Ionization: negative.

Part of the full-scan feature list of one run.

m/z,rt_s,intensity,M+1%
152.996,439,9.1e5,-
115.004,441,6.2e6,4
87.009,441,1.0e6,-
409.044,442,6.9e5,15
191.020,442,1.8e7,7
391.034,444,1.7e6,13
383.048,444,1.7e6,15
180.067,444,1.5e6,11
129.020,445,1.1e7,-
190.094,445,2.1e6,-
422.063,447,1.4e6,-
461.075,447,1.2e6,21
94.981,447,7.2e5,-
171.030,451,1.6e6,8
261.062,453,1.0e7,11
115.004,453,1.3e6,-
217.036,454,9.9e5,-
375.075,454,8.2e5,14
105.019,457,8.8e6,3
219.032,457,2.0e6,7
476.086,458,1.2e6,-
88.004,459,1.2e6,-
320.044,459,1.2e6,16
305.033,459,9.1e5,-
206.031,460,7.9e6,-
111.009,460,1.4e6,-
406.044,463,1.0e6,14
405.049,463,7.3e5,-
87.009,469,1.4e6,4
440.086,469,1.1e6,16
323.063,471,9.2e5,14
173.010,471,1.4e7,-
469.101,477,1.2e6,17
130.015,477,1.6e6,-
71.014,477,7.8e5,-
401.058,478,8.7e5,-
147.030,478,5.9e6,-
87.009,478,1.7e6,-
173.001,480,8.2e5,9
209.031,483,4.1e6,7
345.028,483,3.7e6,13
99.009,483,2.5e6,-
115.004,483,1.6e6,-
381.049,483,1.4e6,17
337.042,483,1.3e6,13
89.025,483,1.1e6,-
344.032,483,1.1e6,-
261.026,483,9.7e5,9
373.023,483,8.6e5,14
369.008,483,6.7e5,16
363.038,484,1.7e6,17
94.981,484,2.5e6,-
116.983,484,7.7e5,-
189.005,484,6.5e5,-
173.009,486,1.5e8,7
142.999,486,1.1e7,6
309.047,486,3.1e6,13
124.988,486,1.9e6,6
335.044,487,7.3e6,11
343.053,487,7.1e5,13
317.033,487,4.5e6,11
355.053,487,3.1e6,13
334.047,487,1.9e6,-
353.054,487,1.4e6,13
316.037,487,1.1e6,-
166.055,487,7.3e5,-
195.051,489,1.3e6,-
173.016,489,8.5e5,-
249.043,489,6.9e5,10
201.052,489,6.2e5,-
307.048,490,1.9e7,10
306.052,490,4.8e6,-
135.030,495,1.1e9,5
163.025,495,6.3e7,6
278.058,495,4.1e7,-
309.064,495,1.3e6,7
314.027,495,9.4e5,-
341.019,495,8.5e5,-
103.004,496,1.2e7,3
165.041,496,7.8e6,-
327.058,496,3.2e6,11
293.050,496,2.0e6,-
299.062,496,1.9e6,16
279.066,496,1.0e6,-
101.005,496,7.0e5,-
321.045,496,6.7e5,-
245.044,497,4.6e6,9
135.072,498,6.5e6,5
117.019,498,4.9e6,-
89.025,498,4.1e6,-
154.999,498,2.4e6,-
272.071,498,8.3e5,-
279.053,499,1.6e8,9
313.024,499,8.9e6,-
295.013,499,2.5e6,8
431.051,499,2.4e6,16
135.026,499,1.7e7,-
137.034,499,1.4e7,4
75.009,499,9.7e6,-
134.988,499,6.5e6,4
